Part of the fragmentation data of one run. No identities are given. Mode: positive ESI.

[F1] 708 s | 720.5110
strong (>30%): 495.2639 551.3280 552.3297 607.3894 608.3920 663.4534 664.4574 685.4349
medium (5-30%): 439.2012 496.2687 609.3992 665.4641
weak (<5%): 497.2651 553.3287 685.3197

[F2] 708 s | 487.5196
strong (>30%): 230.2473 258.2780
medium (5-30%): 231.2498 259.2806
weak (<5%): 485.3835

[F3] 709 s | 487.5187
strong (>30%): 230.2469 258.2783
medium (5-30%): 231.2500 259.2813

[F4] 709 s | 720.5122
strong (>30%): 495.2672 551.3289 552.3295 607.3918 608.3934 663.4552 685.4359
medium (5-30%): 439.2009 496.2688 609.3978 664.4573 665.4598
weak (<5%): 497.2776 553.3307

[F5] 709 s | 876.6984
strong (>30%): 214.2521
medium (5-30%): 212.2367 215.2555
weak (<5%): 213.2391

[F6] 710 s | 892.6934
strong (>30%): 230.2471
medium (5-30%): 228.2679 231.2502
weak (<5%): 229.2723

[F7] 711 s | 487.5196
strong (>30%): 230.2471 258.2785
medium (5-30%): 231.2504 259.2818

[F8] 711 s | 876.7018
strong (>30%): 214.2525
medium (5-30%): 212.2350 215.2554
weak (<5%): 213.2445

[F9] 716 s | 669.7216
strong (>30%): 440.4814 441.4864
medium (5-30%): 200.2363 201.2406 214.2529 230.2472 240.2676
weak (<5%): 442.4937

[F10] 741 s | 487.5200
strong (>30%): 230.2472 258.2787
medium (5-30%): 231.2507 259.2818

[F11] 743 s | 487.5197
strong (>30%): 230.2471 258.2786
medium (5-30%): 231.2503 259.2817

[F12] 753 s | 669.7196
strong (>30%): 440.4828 441.4854
medium (5-30%): 200.2363 201.2395 230.2459 231.2558 240.2685
weak (<5%): 214.2576 442.4894

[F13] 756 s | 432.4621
strong (>30%): 202.2151 230.2466
medium (5-30%): 58.0678 174.1819 200.2346 203.2178 231.2515 242.2801 258.2747 259.2807 367.1902 429.2830 430.3145

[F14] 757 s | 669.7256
strong (>30%): 440.4817 441.4848
medium (5-30%): 200.2366 230.2464
weak (<5%): 201.2394 214.2467 240.2685 442.4857

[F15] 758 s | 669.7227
strong (>30%): 440.4826 441.4875
medium (5-30%): 200.2377 230.2462 240.2681
weak (<5%): 201.2370 214.2520 442.4901

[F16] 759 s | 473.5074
strong (>30%): 230.2480 244.2652 258.2771
medium (5-30%): 183.1700 200.2395 201.2396 214.2562 216.2324 231.2516 244.2269 245.2702 259.2795 471.3707

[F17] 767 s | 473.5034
strong (>30%): 230.2465 244.2615 258.2793
medium (5-30%): 183.1740 200.2370 213.9322 214.2556 216.2315 226.2566 231.2500 244.2294 246.2425 259.2824 339.1563 471.3708
weak (<5%): 470.3904

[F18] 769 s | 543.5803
strong (>30%): 200.2372 214.2547 230.2474 258.2787 286.3098 314.3395
medium (5-30%): 201.2386 228.2680 231.2464 242.2876 252.2314 259.2823 287.3154 315.3383
weak (<5%): 505.3374

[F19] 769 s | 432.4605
strong (>30%): 202.2156 230.2466
medium (5-30%): 174.1845 200.2363 203.2191 214.2451 231.2509 242.2789 258.2825 430.4385

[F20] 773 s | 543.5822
strong (>30%): 200.2368 214.2504 230.2467 258.2784 286.3098 314.3426
medium (5-30%): 201.2362 228.2678 231.2516 242.2832 252.2305 259.2787 287.3151 315.3407 339.1548

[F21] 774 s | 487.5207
strong (>30%): 230.2474 258.2788
medium (5-30%): 231.2507 259.2817

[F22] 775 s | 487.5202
strong (>30%): 230.2474 258.2785
medium (5-30%): 231.2505 259.2821

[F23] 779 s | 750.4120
strong (>30%): 709.3810 710.3836 711.3815
medium (5-30%): 712.3823

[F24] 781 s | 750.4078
strong (>30%): 709.3813 710.3849 711.3817
medium (5-30%): 712.3836

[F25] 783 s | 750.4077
strong (>30%): 709.3806 710.3843 711.3806
medium (5-30%): 712.3838

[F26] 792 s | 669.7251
strong (>30%): 440.4826 441.4864
medium (5-30%): 230.2480 240.2684 442.4943 622.0301
weak (<5%): 623.0269

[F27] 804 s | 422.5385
strong (>30%): 131.0016 149.0116 212.2368
medium (5-30%): 98.9752 164.9872 167.0231

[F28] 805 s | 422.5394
strong (>30%): 130.9984 149.0118 167.0213 240.2641
medium (5-30%): 112.9919 200.2354 254.9230 331.9572 413.9698

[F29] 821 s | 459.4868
strong (>30%): 230.2481
medium (5-30%): 200.2369 214.2515 231.2505
weak (<5%): 215.2579 232.2623 258.2796

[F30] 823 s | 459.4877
strong (>30%): 230.2474
medium (5-30%): 200.2335 214.2523 231.2505 258.2756
weak (<5%): 201.2411

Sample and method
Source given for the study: food metagenome
Mass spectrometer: maXis
Method: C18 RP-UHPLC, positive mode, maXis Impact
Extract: ethanol
Title: GFOP - Food - Plate8 normalLQ
